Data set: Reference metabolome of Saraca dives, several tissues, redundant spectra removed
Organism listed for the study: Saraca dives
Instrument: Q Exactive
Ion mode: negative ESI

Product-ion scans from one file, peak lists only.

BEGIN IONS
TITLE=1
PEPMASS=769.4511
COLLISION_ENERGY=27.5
61.9883 999
255.2332 219
209.1190 159
78.9591 139
291.1962 57
277.2158 49
152.9954 45
END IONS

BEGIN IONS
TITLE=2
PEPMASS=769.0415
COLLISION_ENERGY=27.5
59.0138 999
159.0149 792
301.0265 699
201.0255 519
303.0249 325
302.0281 263
61.9883 161
343.0370 156
160.0162 122
161.0121 110
304.0008 85
202.0269 78
115.0250 76
117.0044 67
203.0228 52
157.0358 47
END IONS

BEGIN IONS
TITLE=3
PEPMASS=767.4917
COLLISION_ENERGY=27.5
88.9880 999
60.9930 156
END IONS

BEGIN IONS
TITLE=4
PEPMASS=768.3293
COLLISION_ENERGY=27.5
61.9883 999
END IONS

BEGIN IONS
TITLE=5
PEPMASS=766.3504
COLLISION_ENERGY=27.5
61.9883 999
END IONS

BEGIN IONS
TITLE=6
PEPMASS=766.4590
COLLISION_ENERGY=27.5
61.9883 999
80.9652 181
94.9807 41
END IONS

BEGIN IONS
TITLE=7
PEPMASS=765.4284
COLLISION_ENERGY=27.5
211.1338 999
447.2234 104
59.0138 69
212.1372 66
61.9883 61
183.1390 61
END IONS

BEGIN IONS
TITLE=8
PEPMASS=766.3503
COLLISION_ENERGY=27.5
61.9883 999
395.2437 909
703.3548 346
125.0245 148
396.2470 118
704.3594 63
351.2540 53
81.0347 43
END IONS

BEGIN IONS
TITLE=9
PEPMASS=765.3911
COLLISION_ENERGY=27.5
61.9883 999
209.1181 235
END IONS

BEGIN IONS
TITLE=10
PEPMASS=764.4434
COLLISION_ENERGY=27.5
61.9883 999
END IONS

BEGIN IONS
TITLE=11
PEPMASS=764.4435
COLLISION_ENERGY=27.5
61.9883 999
END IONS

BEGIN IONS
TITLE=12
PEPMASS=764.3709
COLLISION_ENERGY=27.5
61.9883 999
END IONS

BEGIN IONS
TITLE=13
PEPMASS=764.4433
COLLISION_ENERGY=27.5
61.9883 999
701.4471 333
255.2328 260
183.1389 136
80.9652 114
702.4514 98
225.0073 40
END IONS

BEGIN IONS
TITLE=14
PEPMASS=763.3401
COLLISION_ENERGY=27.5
88.9880 999
61.9883 734
96.9601 418
89.0245 180
60.9931 164
END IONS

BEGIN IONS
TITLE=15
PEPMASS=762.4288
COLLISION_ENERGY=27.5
61.9883 999
699.4319 263
253.2172 219
183.1389 134
255.2324 78
700.4343 71
256.2361 43
END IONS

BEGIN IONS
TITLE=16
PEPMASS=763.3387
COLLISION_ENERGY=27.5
88.9881 999
60.9930 157
61.9883 143
137.0243 49
END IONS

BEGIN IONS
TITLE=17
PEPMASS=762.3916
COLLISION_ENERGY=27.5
61.9883 999
END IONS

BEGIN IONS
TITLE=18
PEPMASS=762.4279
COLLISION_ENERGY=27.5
61.9883 999
END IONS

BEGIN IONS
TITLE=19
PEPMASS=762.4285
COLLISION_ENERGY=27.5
61.9883 999
END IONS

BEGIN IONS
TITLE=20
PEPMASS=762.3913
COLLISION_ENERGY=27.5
61.9883 999
END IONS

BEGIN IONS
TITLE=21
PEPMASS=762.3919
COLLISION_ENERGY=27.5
61.9883 999
END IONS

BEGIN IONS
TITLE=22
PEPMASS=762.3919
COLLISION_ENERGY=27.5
61.9883 999
END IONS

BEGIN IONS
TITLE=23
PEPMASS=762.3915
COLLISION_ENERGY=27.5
61.9883 999
END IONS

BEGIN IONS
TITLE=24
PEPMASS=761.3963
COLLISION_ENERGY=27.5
183.1389 999
301.1656 524
209.1182 88
184.1420 63
227.1292 54
302.1695 53
61.9883 46
165.1282 41
125.0243 40
END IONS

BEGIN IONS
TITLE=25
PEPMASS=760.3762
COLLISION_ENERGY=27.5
61.9883 999
END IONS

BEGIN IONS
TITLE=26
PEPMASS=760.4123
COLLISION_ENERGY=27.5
61.9883 999
END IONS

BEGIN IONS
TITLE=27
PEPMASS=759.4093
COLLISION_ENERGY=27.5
61.9883 999
277.2169 340
78.9591 231
209.1184 228
227.1292 87
152.9957 82
171.1026 66
279.2336 54
278.2195 50
447.2160 50
71.0139 47
253.2178 41
END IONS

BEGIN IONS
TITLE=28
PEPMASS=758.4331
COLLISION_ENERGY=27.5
61.9883 999
END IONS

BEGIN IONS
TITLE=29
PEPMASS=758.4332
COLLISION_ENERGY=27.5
61.9883 999
END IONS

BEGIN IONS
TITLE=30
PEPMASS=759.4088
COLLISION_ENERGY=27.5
61.9883 999
211.1339 219
293.2117 201
78.9591 149
152.9957 67
255.2331 67
70.9817 64
59.0138 40
END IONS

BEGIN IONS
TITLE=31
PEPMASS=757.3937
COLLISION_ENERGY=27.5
61.9883 999
78.9591 239
152.9960 102
225.1131 100
277.2181 86
293.2122 80
71.0138 77
461.2034 69
255.2332 48
647.0580 45
115.9787 44
450.1837 44
171.1030 41
175.9971 41
END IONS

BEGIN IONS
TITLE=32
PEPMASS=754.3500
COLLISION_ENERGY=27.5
61.9883 999
96.9601 40
END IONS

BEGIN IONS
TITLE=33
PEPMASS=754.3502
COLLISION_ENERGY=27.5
61.9883 999
END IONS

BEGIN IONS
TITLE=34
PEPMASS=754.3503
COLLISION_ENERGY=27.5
61.9883 999
END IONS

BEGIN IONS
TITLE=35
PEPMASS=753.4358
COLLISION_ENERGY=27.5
293.2120 999
291.1964 952
78.9591 470
110.9855 288
61.9884 245
223.1337 228
195.1389 202
295.2276 154
292.1999 134
167.0116 131
294.2159 123
209.1180 94
289.1810 72
275.2014 67
167.1076 63
59.0138 61
735.4128 60
461.2293 54
667.3625 49
199.1334 46
307.1922 46
END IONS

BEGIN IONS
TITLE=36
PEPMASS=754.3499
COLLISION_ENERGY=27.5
61.9883 999
END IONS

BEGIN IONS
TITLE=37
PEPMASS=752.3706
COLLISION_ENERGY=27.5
61.9883 999
209.1181 49
END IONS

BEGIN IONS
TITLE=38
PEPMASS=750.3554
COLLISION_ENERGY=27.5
61.9883 999
END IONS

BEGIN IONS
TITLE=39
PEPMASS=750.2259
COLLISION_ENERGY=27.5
61.9883 999
END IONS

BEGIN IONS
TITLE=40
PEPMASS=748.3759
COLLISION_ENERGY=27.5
61.9883 999
END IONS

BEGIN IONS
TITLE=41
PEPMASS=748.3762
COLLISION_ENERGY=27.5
61.9883 999
END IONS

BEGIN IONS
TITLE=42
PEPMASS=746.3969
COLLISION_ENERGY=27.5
61.9883 999
END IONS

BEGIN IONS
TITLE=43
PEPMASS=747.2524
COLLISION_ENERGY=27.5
59.0138 999
614.2015 742
747.2516 481
615.2043 204
526.1497 118
646.1906 104
512.1343 83
687.2296 53
61.9882 49
601.1920 45
513.1368 40
END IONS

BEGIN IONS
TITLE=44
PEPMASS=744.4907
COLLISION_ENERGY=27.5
61.9883 999
END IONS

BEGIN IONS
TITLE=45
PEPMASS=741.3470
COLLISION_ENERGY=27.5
209.1183 999
227.1288 218
741.3438 184
61.9883 148
210.1217 77
445.2073 74
253.0921 57
END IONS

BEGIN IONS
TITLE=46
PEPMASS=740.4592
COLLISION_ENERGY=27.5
61.9883 999
277.2171 43
END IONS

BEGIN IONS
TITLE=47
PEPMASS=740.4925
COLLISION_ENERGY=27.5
61.9883 999
END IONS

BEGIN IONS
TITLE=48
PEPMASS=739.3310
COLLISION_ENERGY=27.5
61.9883 999
88.9881 89
739.3289 70
209.1186 48
END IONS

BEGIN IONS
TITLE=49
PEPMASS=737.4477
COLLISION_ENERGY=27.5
295.2277 999
223.1338 818
61.9883 383
277.2170 222
195.1390 203
253.0928 181
197.1180 131
296.2312 96
459.2246 86
205.1230 64
59.0137 59
293.2123 59
71.0137 49
224.1377 48
101.0244 43
END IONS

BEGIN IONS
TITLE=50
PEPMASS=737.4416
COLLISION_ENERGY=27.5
293.2122 999
737.4395 363
78.9591 142
110.9853 106
195.1389 100
294.2163 95
61.9883 81
461.2310 68
223.1341 67
275.2014 46
167.0108 43
END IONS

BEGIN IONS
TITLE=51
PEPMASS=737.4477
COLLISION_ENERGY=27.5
295.2277 999
223.1338 818
61.9883 383
277.2170 222
195.1390 203
253.0928 181
197.1180 131
296.2312 96
459.2246 86
205.1230 64
59.0137 59
293.2123 59
71.0137 49
224.1377 48
101.0244 43
END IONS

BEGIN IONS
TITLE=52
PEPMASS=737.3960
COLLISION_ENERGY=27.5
61.9883 999
209.1182 462
227.1290 71
END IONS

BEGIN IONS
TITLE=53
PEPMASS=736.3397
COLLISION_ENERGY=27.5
61.9883 999
END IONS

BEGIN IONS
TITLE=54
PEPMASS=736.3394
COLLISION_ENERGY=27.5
61.9883 999
END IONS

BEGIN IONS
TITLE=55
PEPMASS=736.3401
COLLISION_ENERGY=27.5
61.9883 999
END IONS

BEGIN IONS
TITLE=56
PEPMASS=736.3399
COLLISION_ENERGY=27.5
61.9883 999
END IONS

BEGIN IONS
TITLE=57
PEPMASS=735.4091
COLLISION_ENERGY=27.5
255.2335 999
196.8949 901
735.4022 795
78.9591 660
61.9881 383
225.1131 369
152.9955 336
499.1938 276
179.8925 249
256.2355 228
507.8224 197
576.8711 159
293.2118 158
699.4390 156
207.1026 148
689.5422 148
350.3207 146
402.1313 142
171.1021 138
173.1105 129
393.1849 129
107.9877 118
END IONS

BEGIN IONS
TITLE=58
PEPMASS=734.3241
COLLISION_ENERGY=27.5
61.9883 999
END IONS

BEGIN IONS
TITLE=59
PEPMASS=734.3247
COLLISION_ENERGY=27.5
61.9883 999
END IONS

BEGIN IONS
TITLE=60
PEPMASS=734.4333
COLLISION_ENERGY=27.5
61.9883 999
END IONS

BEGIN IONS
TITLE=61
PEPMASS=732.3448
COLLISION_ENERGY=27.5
61.9883 999
END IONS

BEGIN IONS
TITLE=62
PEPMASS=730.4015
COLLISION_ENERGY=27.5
61.9883 999
END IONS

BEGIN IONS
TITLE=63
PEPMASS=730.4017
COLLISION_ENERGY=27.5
61.9883 999
END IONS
